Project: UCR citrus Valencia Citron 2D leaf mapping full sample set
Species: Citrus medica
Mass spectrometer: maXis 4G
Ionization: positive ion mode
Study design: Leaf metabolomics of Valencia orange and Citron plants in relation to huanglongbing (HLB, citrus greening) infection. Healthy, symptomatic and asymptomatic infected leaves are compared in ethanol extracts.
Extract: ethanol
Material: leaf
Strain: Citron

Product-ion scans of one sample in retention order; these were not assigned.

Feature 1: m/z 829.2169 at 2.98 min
mz <- c(477.136, 433.148, 147.044, 148.049, 417.075, 391.143, 434.149, 478.133, 395.100, 497.076, 477.202, 423.074, 225.101, 375.060)
intensity <- c(100, 27, 18, 9, 8, 8, 7, 6, 6, 6, 5, 5, 5, 5)

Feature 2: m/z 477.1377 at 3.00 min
mz <- c(477.141, 433.149, 391.140, 139.039, 304.045, 285.154, 381.043, 169.052, 373.068, 147.052, 331.096, 103.078, 177.042, 321.174, 454.131, 151.034, 374.135, 247.164, 383.045, 233.067, 261.162, 169.098)
intensity <- c(100, 51, 16, 15, 14, 13, 13, 12, 12, 11, 11, 10, 10, 10, 10, 10, 10, 8, 8, 8, 8, 7)

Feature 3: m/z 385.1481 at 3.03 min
mz <- c(385.148, 177.055, 93.070, 191.069, 383.125, 218.175, 175.001, 178.091, 145.023, 206.993, 247.075, 348.225, 292.920, 293.681, 367.179, 210.077, 285.180, 367.251, 383.165, 259.209)
intensity <- c(100, 11, 4, 3, 3, 3, 3, 3, 3, 3, 3, 2, 2, 2, 2, 2, 2, 2, 2, 2)

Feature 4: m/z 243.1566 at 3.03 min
mz <- c(243.158, 177.975, 165.133, 142.978, 191.025, 217.078)
intensity <- c(100, 5, 4, 3, 3, 3)

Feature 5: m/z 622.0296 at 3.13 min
mz <- c(622.029, 539.999, 317.069, 563.712, 239.143, 152.015, 247.942, 319.042, 167.149, 83.086, 395.479, 227.942, 267.933, 553.346, 245.932, 318.063, 522.213, 268.073, 276.089, 298.986, 351.963, 393.155)
intensity <- c(100, 28, 22, 16, 15, 14, 14, 14, 14, 13, 13, 12, 12, 12, 11, 11, 11, 11, 11, 11, 11, 11)

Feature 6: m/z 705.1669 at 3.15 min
mz <- c(147.044, 229.031, 375.068, 148.047, 207.054, 533.295, 164.067, 183.081, 189.037, 107.093, 157.011, 219.102, 356.067, 395.021, 522.204, 139.003, 369.156, 553.174, 628.120, 115.142, 222.881, 541.013)
intensity <- c(100, 57, 47, 16, 14, 14, 13, 13, 12, 11, 11, 11, 11, 11, 10, 10, 10, 9, 9, 9, 9, 9)

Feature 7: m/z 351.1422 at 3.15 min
mz <- c(351.144, 247.136, 147.046, 165.054, 126.999, 200.245, 248.138, 326.124, 148.046, 316.068, 264.005, 219.019, 247.064, 86.099, 243.097, 264.115, 130.046, 137.061, 208.013, 280.250, 287.043, 239.140)
intensity <- c(100, 91, 64, 29, 19, 14, 14, 10, 10, 10, 9, 9, 9, 9, 9, 8, 8, 8, 7, 7, 7, 7)

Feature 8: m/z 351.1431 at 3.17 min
mz <- c(351.145, 247.130, 147.043, 349.150, 335.117, 315.133, 248.136, 212.088, 295.095, 335.083, 270.101, 285.058, 127.000, 346.138, 258.088, 333.241, 231.125, 341.303, 332.865, 233.136, 89.061, 317.124)
intensity <- c(100, 83, 62, 15, 15, 13, 12, 10, 10, 10, 10, 10, 10, 10, 9, 9, 9, 9, 9, 8, 8, 8)

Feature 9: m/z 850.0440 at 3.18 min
mz <- c(807.996, 147.043, 246.928, 850.044, 235.110, 305.960, 411.943, 521.017, 182.963, 338.930, 178.074, 234.956, 92.029, 351.146, 479.759, 163.063, 178.025, 209.088, 493.032, 606.276, 198.984, 266.091)
intensity <- c(100, 24, 18, 17, 14, 14, 14, 14, 13, 13, 12, 12, 11, 11, 11, 11, 11, 11, 11, 11, 10, 10)

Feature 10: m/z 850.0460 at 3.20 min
mz <- c(807.999, 809.016, 245.943, 369.123, 401.956, 257.040, 179.090, 187.947, 163.027, 187.085, 468.944, 718.138, 328.986, 421.165, 270.914, 569.008, 655.964, 207.078, 249.894, 695.990, 198.990, 497.184)
intensity <- c(100, 13, 13, 10, 10, 10, 9, 9, 9, 9, 8, 8, 8, 8, 7, 7, 7, 7, 7, 7, 7, 7)

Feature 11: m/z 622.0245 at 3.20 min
mz <- c(558.029, 317.063, 285.100, 538.593, 602.281, 86.098, 477.982, 137.058, 428.155, 227.961, 269.026, 619.232, 191.040, 212.920, 246.050, 360.129, 529.215, 254.926, 311.946, 333.948, 245.086, 361.253)
intensity <- c(100, 95, 92, 89, 84, 82, 82, 79, 76, 74, 74, 74, 68, 68, 66, 66, 66, 63, 63, 63, 61, 61)

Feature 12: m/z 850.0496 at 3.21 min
mz <- c(807.995, 808.998, 675.976, 245.937, 292.976, 633.237, 850.040, 243.038, 693.994, 339.125, 211.123, 243.939, 255.065, 273.074, 490.387, 177.059, 405.862, 564.965, 174.069, 209.085, 339.090, 288.920)
intensity <- c(100, 41, 18, 18, 16, 13, 13, 12, 12, 11, 11, 11, 11, 11, 11, 10, 10, 10, 10, 10, 10, 10)

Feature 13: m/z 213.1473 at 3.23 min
mz <- c(213.146, 168.955, 125.989, 140.034, 112.048, 173.133, 83.083, 207.983, 79.053, 139.109, 99.076, 84.959, 140.008, 81.071, 172.954)
intensity <- c(100, 12, 11, 11, 10, 10, 9, 9, 9, 7, 7, 7, 7, 6, 5)

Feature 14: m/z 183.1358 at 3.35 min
mz <- c(183.136, 159.968, 177.058, 177.040, 131.976, 160.131, 113.096, 119.021, 141.958, 117.046, 116.972, 170.047, 113.035, 153.026, 144.027, 167.143, 165.087, 142.051, 148.054, 103.933, 113.962, 165.128)
intensity <- c(100, 15, 15, 11, 10, 7, 7, 6, 6, 6, 5, 5, 4, 4, 4, 4, 3, 3, 3, 3, 3, 3)

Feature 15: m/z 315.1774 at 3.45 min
mz <- c(149.059, 162.980, 139.998, 289.989, 174.100, 223.130, 234.092, 136.928, 155.036, 188.068, 250.943, 310.944, 251.140)
intensity <- c(100, 28, 27, 26, 24, 24, 24, 20, 20, 18, 14, 14, 13)

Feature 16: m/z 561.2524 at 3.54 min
mz <- c(561.248, 257.176, 155.097, 411.232, 558.203, 391.209, 274.997, 290.990, 559.272, 322.199, 179.074, 263.110, 476.106, 538.188, 419.125, 531.503, 375.096, 523.295, 241.044, 277.086, 312.266, 264.082)
intensity <- c(100, 12, 11, 8, 8, 7, 6, 6, 6, 6, 6, 6, 6, 6, 5, 5, 5, 5, 4, 4, 4, 4)

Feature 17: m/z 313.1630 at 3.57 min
mz <- c(313.164, 221.195, 105.067, 311.141, 169.051, 213.162, 209.011, 91.054, 311.262, 245.002, 207.142, 247.126, 183.031, 176.939)
intensity <- c(100, 7, 6, 6, 5, 5, 5, 5, 5, 4, 4, 4, 4, 3)

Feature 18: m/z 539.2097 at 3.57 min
mz <- c(539.207, 453.173, 433.209, 155.072, 217.112, 298.077, 251.028, 393.144, 116.068, 173.057, 178.060, 345.139, 161.099, 304.079, 498.759, 205.123, 245.077, 435.202, 97.031, 281.722, 157.080, 235.209)
intensity <- c(100, 80, 56, 30, 24, 17, 13, 13, 13, 13, 13, 13, 12, 12, 11, 11, 11, 11, 11, 11, 10, 10)

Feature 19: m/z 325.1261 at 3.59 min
mz <- c(325.123, 235.781, 244.130, 318.800, 185.119, 199.120, 323.151, 251.190, 277.063, 279.111, 269.093, 181.109, 305.126, 201.047)
intensity <- c(100, 15, 13, 12, 11, 11, 11, 10, 10, 10, 7, 7, 6, 6)

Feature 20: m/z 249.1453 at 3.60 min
mz <- c(249.145, 115.078, 101.064, 178.924, 243.105, 187.002, 226.948, 131.001, 219.975)
intensity <- c(100, 11, 8, 8, 8, 8, 7, 6, 4)

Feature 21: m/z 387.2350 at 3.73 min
mz <- c(387.237, 385.218, 177.054, 147.044, 308.710, 385.306, 347.024, 118.095, 350.030, 367.262, 264.149, 350.157, 370.354, 368.275, 205.043, 225.106, 243.134, 363.981, 376.179, 83.048, 179.020, 286.110)
intensity <- c(100, 3, 1, 1, 1, 1, 1, 1, 1, 1, 1, 1, 1, 1, 1, 1, 1, 1, 1, 1, 1, 1)

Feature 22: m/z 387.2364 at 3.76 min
mz <- c(387.237, 243.142, 213.158, 174.989, 278.102, 150.076, 161.093, 252.181, 285.174, 275.095, 275.196, 97.990, 265.125, 385.183, 191.070, 263.075, 213.031, 176.139, 205.049, 129.021, 341.160, 364.751)
intensity <- c(100, 3, 2, 2, 2, 2, 2, 2, 2, 2, 2, 2, 2, 2, 2, 2, 1, 1, 1, 1, 1, 1)

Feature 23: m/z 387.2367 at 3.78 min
mz <- c(387.236, 177.052, 313.064, 237.156, 225.080, 275.136, 291.091, 231.063, 347.099, 357.074, 146.073, 194.147, 367.243, 217.110, 385.253, 351.089, 240.058, 382.933)
intensity <- c(100, 6, 3, 3, 3, 2, 2, 2, 2, 2, 2, 2, 2, 2, 2, 1, 1, 1)

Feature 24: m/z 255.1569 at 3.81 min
mz <- c(255.156, 93.076, 181.011, 237.160, 185.046, 180.109, 167.026, 159.115, 233.051, 234.090, 163.136)
intensity <- c(100, 4, 4, 3, 3, 3, 3, 3, 3, 2, 2)

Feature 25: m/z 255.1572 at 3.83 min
mz <- c(255.157, 115.081, 225.118, 171.047, 198.996, 155.975, 177.090, 120.025, 208.079, 161.007, 189.044, 223.019, 232.004, 158.934, 196.908)
intensity <- c(100, 7, 7, 6, 6, 6, 5, 5, 5, 4, 4, 3, 3, 3, 2)

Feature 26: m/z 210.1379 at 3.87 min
mz <- c(210.136, 192.170, 142.075, 135.114, 192.137, 193.099, 193.120, 94.073, 117.116, 193.197, 105.046, 115.114, 151.112, 173.155, 150.055, 189.077, 167.056, 177.108)
intensity <- c(100, 34, 16, 16, 14, 13, 13, 13, 12, 11, 10, 10, 10, 9, 9, 9, 9, 6)

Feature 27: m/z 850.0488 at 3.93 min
mz <- c(807.998, 809.015, 495.227, 810.047, 850.037, 317.067, 463.457, 253.928, 584.250, 193.991, 221.947, 846.259, 586.957, 360.930, 575.132, 591.135, 703.050, 677.974, 243.945, 847.297, 232.022, 451.180)
intensity <- c(100, 14, 13, 12, 12, 12, 11, 11, 11, 11, 10, 10, 10, 9, 9, 9, 9, 9, 9, 9, 8, 8)

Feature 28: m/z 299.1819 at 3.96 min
mz <- c(299.185, 297.174, 297.198, 201.029, 89.063, 297.147, 245.067, 232.733)
intensity <- c(100, 15, 7, 5, 5, 4, 3, 3)

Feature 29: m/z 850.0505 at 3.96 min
mz <- c(808.004, 809.015, 850.047, 847.308, 808.836, 847.268, 468.560, 566.483, 257.943, 97.019, 163.029, 173.947, 602.160, 289.952, 407.954, 668.016, 178.088, 233.981, 212.917, 641.044, 375.047, 321.931)
intensity <- c(100, 39, 26, 23, 18, 16, 15, 14, 14, 12, 12, 12, 12, 12, 12, 12, 11, 11, 11, 11, 10, 10)

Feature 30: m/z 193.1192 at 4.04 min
mz <- c(193.121, 176.074, 98.978, 169.951, 173.018, 187.097, 151.074, 166.071, 135.011, 139.075, 160.999, 177.114, 165.033, 123.963, 127.111, 149.097, 187.122, 107.956, 101.023, 123.078, 150.016, 108.071)
intensity <- c(100, 13, 13, 12, 12, 12, 11, 11, 10, 10, 10, 10, 10, 9, 9, 9, 9, 8, 8, 8, 8, 8)

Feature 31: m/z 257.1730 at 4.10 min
mz <- c(257.173, 255.155, 127.009, 158.126, 131.054, 159.065, 181.044, 198.063, 212.173, 217.053, 223.143, 105.036, 239.181, 241.977, 85.094, 223.104, 201.042, 165.958, 252.990, 253.136, 151.034, 174.989)
intensity <- c(100, 13, 5, 5, 5, 5, 5, 5, 5, 5, 5, 4, 4, 4, 4, 4, 4, 4, 4, 4, 4, 4)

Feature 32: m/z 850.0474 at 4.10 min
mz <- c(808.005, 850.048, 245.939, 630.519, 179.077, 426.451, 261.976, 720.103, 339.949, 769.221, 776.563, 418.688, 501.279, 186.967, 513.249, 545.029, 488.572, 513.077, 552.011, 222.958, 347.108, 359.950)
intensity <- c(100, 34, 21, 14, 13, 13, 12, 12, 10, 10, 10, 10, 10, 9, 9, 9, 9, 9, 9, 9, 9, 9)

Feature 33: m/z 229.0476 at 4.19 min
mz <- c(229.049, 170.095, 206.965, 146.965, 208.075, 160.987, 153.129, 177.007, 204.972, 135.006, 182.947)
intensity <- c(100, 10, 8, 7, 7, 6, 5, 5, 5, 5, 4)

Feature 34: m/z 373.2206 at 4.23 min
mz <- c(373.220, 347.168, 229.035, 252.069, 291.111, 318.119, 313.215, 320.074, 137.056, 287.156, 285.098, 351.961, 247.039, 369.312, 311.991)
intensity <- c(100, 7, 5, 5, 4, 4, 4, 3, 3, 3, 2, 2, 2, 2, 2)

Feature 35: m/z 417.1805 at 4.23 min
mz <- c(417.181, 275.096, 345.654, 388.671, 408.178, 379.153, 395.169, 376.103, 140.997, 409.177, 386.675, 115.053, 249.103, 304.055, 313.048, 376.050, 377.664, 317.130, 380.672, 395.666, 111.115, 399.174)
intensity <- c(100, 15, 13, 11, 9, 9, 9, 8, 8, 8, 8, 7, 7, 7, 7, 7, 7, 7, 7, 7, 7, 7)

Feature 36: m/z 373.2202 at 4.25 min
mz <- c(373.221, 371.239, 313.195, 229.031, 129.127, 243.090, 279.034, 161.053, 275.049, 140.984, 203.107, 247.132, 157.018, 329.200, 341.106, 187.095, 355.062, 148.042, 224.017, 207.051, 223.029)
intensity <- c(100, 24, 16, 12, 10, 10, 9, 8, 8, 8, 7, 7, 7, 7, 7, 7, 7, 6, 6, 6, 5)

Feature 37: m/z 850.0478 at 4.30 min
mz <- c(807.994, 850.059, 809.007, 245.935, 451.964, 359.944, 500.182, 517.174, 296.125, 449.043, 560.285, 139.070, 521.887, 227.940, 175.987, 266.929, 556.123, 806.908, 339.944, 591.571, 592.021, 354.187)
intensity <- c(100, 28, 25, 17, 16, 14, 12, 12, 12, 10, 10, 9, 9, 8, 8, 8, 8, 8, 8, 8, 8, 7)

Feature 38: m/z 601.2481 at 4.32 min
mz <- c(601.248, 223.111, 473.202, 133.071, 408.945, 597.296, 283.089, 311.065, 362.920, 564.269, 554.209, 599.252, 144.004, 267.060, 553.211, 255.075, 231.115, 292.829, 429.488, 555.214, 329.150, 543.182)
intensity <- c(100, 12, 9, 8, 8, 8, 7, 7, 6, 6, 6, 6, 5, 5, 5, 5, 5, 5, 5, 5, 4, 4)

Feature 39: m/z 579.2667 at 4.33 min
mz <- c(217.106, 173.080, 433.209, 345.160, 155.070, 562.259, 217.061, 354.000, 561.237, 252.073, 327.137, 500.568, 500.892, 451.212, 527.121, 218.114, 395.985, 401.146, 497.846, 231.185, 255.094, 317.086)
intensity <- c(100, 64, 45, 41, 40, 28, 18, 17, 17, 16, 15, 14, 14, 13, 13, 12, 12, 12, 12, 11, 11, 11)

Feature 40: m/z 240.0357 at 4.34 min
mz <- c(240.040, 195.968, 163.144, 159.946, 223.169, 156.965, 218.014, 216.985)
intensity <- c(100, 63, 52, 50, 46, 39, 39, 33)

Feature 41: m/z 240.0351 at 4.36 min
mz <- c(201.073, 197.042, 119.051, 118.945, 202.018, 157.007, 213.075, 225.130, 140.001, 161.027, 89.054, 223.166, 105.029)
intensity <- c(100, 89, 86, 83, 80, 77, 77, 74, 69, 63, 60, 54, 46)

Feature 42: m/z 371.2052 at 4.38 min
mz <- c(371.203, 369.203, 330.104, 157.988, 342.045, 302.016, 147.067, 148.048, 295.027, 157.084, 116.077, 218.893, 147.032)
intensity <- c(100, 26, 14, 10, 9, 9, 8, 8, 8, 7, 7, 6, 5)

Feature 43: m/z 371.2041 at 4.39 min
mz <- c(371.202, 207.092, 257.111, 307.032, 315.178, 347.206, 337.113, 167.071, 230.058, 369.225, 190.076, 261.024, 260.829, 311.185, 369.193, 266.225)
intensity <- c(100, 10, 9, 9, 9, 9, 8, 7, 7, 7, 7, 7, 6, 6, 6, 4)

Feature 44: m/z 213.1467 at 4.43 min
mz <- c(213.147, 209.980, 164.010, 172.134, 125.968, 194.110, 192.084, 126.043, 85.064, 150.967, 159.054, 149.079, 182.983, 184.133, 177.023, 127.006, 131.974, 191.057, 139.998, 155.054, 196.038, 186.998)
intensity <- c(100, 7, 6, 6, 6, 6, 5, 5, 5, 5, 5, 4, 4, 4, 4, 3, 3, 3, 3, 3, 3, 3)

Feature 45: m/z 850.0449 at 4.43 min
mz <- c(808.000, 850.045, 675.971, 383.020, 411.953, 159.088, 388.984, 471.897, 503.453, 431.942, 808.915, 191.076, 809.003, 236.889, 250.914, 299.923, 519.004, 571.979, 748.326, 153.990, 294.076, 334.123)
intensity <- c(100, 34, 27, 16, 14, 13, 11, 11, 11, 11, 11, 10, 10, 10, 9, 9, 9, 9, 9, 9, 9, 9)

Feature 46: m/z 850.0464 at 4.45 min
mz <- c(807.993, 563.969, 639.987, 103.040, 299.928, 214.025, 348.004, 808.970, 564.002, 695.107, 676.023, 367.711, 245.955, 847.402, 316.113, 850.053, 399.009, 93.058, 299.153, 341.935, 728.120, 450.945)
intensity <- c(100, 16, 13, 11, 11, 11, 11, 11, 10, 10, 10, 9, 9, 9, 9, 8, 8, 7, 7, 7, 7, 7)

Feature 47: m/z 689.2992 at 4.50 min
mz <- c(689.300, 103.037, 534.215, 190.022, 379.014, 502.504, 418.132, 139.036, 258.107, 433.193, 538.103, 215.109, 329.739, 287.063, 677.923, 465.962, 578.514, 512.207, 649.315, 652.328, 662.652, 147.045)
intensity <- c(100, 2, 2, 2, 1, 1, 1, 1, 1, 1, 1, 1, 1, 1, 1, 1, 1, 1, 1, 1, 1, 1)

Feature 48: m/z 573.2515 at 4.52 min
mz <- c(573.250, 501.233, 435.406, 570.310, 343.131, 525.085, 368.991, 147.037, 175.000, 216.972, 380.142, 99.045, 327.211, 345.150, 411.159, 560.527, 277.103, 441.183, 388.922, 433.939, 325.121, 465.029)
intensity <- c(100, 7, 4, 4, 3, 3, 3, 3, 2, 2, 2, 2, 2, 2, 2, 2, 2, 2, 2, 2, 2, 1)

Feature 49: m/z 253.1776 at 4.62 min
mz <- c(253.179, 234.013, 218.054, 123.079, 151.974, 177.047)
intensity <- c(100, 13, 9, 8, 7, 7)

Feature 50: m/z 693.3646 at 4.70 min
mz <- c(693.368, 650.375, 607.368, 649.379, 344.073, 141.031, 367.372, 681.799, 176.946, 591.384, 613.460, 257.080, 364.159, 335.040, 343.063, 648.910, 336.008, 468.178, 556.603, 557.000, 608.357, 625.545)
intensity <- c(100, 33, 28, 27, 19, 13, 12, 11, 10, 10, 9, 9, 9, 9, 9, 9, 8, 8, 8, 8, 8, 8)

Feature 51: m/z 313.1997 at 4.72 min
mz <- c(313.200, 273.043, 264.958, 286.884, 292.168, 161.009, 294.239, 191.019, 124.117, 169.077, 178.001, 266.069, 267.041, 270.028, 89.066, 135.112, 265.095, 309.121, 179.008, 193.079, 288.894, 166.072)
intensity <- c(100, 2, 2, 2, 2, 2, 2, 1, 1, 1, 1, 1, 1, 1, 1, 1, 1, 1, 1, 1, 1, 1)

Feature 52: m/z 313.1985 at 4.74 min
mz <- c(313.198, 240.018, 149.058, 123.112, 206.999, 311.185, 102.103, 207.136, 162.024, 197.050, 143.028, 282.041, 289.028, 227.085, 264.033, 254.054)
intensity <- c(100, 7, 7, 6, 6, 5, 5, 5, 4, 4, 4, 4, 4, 4, 3, 3)

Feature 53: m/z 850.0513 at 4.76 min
mz <- c(807.993, 850.042, 210.989, 233.045, 413.951, 125.028, 809.015, 258.962, 321.951, 544.880, 263.058, 247.929, 838.778, 432.175, 512.012, 263.909, 413.505, 617.189, 805.330, 246.919, 331.016, 366.226)
intensity <- c(100, 26, 14, 14, 13, 12, 12, 11, 10, 10, 10, 10, 10, 9, 9, 9, 9, 9, 9, 8, 8, 8)

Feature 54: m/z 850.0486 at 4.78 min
mz <- c(808.005, 850.052, 431.950, 399.105, 504.053, 572.417, 208.962, 543.957, 174.985, 249.918, 299.152, 212.916, 295.920, 147.046, 276.827, 453.135, 676.960, 808.160, 808.882, 249.109, 361.025, 493.058)
intensity <- c(100, 38, 17, 14, 13, 12, 12, 11, 11, 11, 11, 11, 11, 10, 10, 10, 10, 10, 10, 10, 10, 10)

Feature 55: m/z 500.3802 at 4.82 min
mz <- c(483.362, 233.178, 484.358, 175.130, 263.054, 115.074, 171.060, 405.105, 81.069, 208.140, 117.088, 364.915, 267.050, 306.129, 483.814, 291.217, 306.935, 202.074, 433.106, 335.021, 429.290, 325.116)
intensity <- c(100, 93, 85, 82, 46, 43, 40, 40, 37, 37, 35, 35, 34, 34, 32, 31, 31, 29, 29, 28, 28, 26)

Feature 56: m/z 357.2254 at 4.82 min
mz <- c(357.223, 355.209, 314.126, 334.706, 254.871, 340.985, 328.995, 190.979, 275.915, 311.175, 241.181, 260.043, 242.262, 181.038, 316.046, 329.074, 279.210, 333.011, 313.010)
intensity <- c(100, 18, 8, 8, 7, 6, 5, 5, 5, 5, 5, 5, 5, 4, 4, 4, 4, 4, 3)

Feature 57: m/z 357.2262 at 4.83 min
mz <- c(357.227, 337.039, 116.079, 243.057, 297.036, 208.960, 231.145, 264.935, 114.964, 257.049, 79.053, 321.231, 342.008, 220.874, 221.065, 236.086, 257.109)
intensity <- c(100, 21, 13, 11, 10, 10, 10, 10, 9, 9, 8, 8, 8, 7, 7, 7, 6)

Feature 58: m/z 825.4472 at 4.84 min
mz <- c(825.448, 781.472, 782.461, 739.443, 559.381, 556.412, 560.430, 501.162, 821.487, 822.510, 558.425, 319.933, 721.429, 822.023, 231.056, 410.884, 223.149, 284.988, 440.910, 446.517, 658.161, 783.458)
intensity <- c(100, 45, 28, 24, 20, 15, 14, 11, 10, 9, 8, 8, 8, 8, 7, 7, 7, 7, 7, 7, 7, 7)

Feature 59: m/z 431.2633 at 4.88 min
mz <- c(431.264, 429.279, 311.857, 195.983, 429.207, 269.086, 297.040, 397.087, 158.924, 210.988, 223.112, 305.102, 391.190, 338.049, 371.248, 427.176, 268.076, 392.030, 201.010, 427.141)
intensity <- c(100, 8, 5, 5, 4, 4, 3, 3, 3, 3, 3, 3, 3, 3, 3, 3, 3, 3, 2, 2)

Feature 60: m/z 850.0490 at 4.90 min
mz <- c(807.992, 850.053, 476.125, 808.998, 523.947, 810.003, 210.924, 469.960, 677.951, 249.894, 212.914, 258.967, 587.361, 327.204, 339.121, 583.178, 158.968, 251.092, 429.947, 794.699, 254.975, 298.921)
intensity <- c(100, 24, 17, 17, 16, 16, 15, 15, 15, 14, 13, 13, 13, 12, 12, 12, 11, 11, 11, 11, 11, 11)
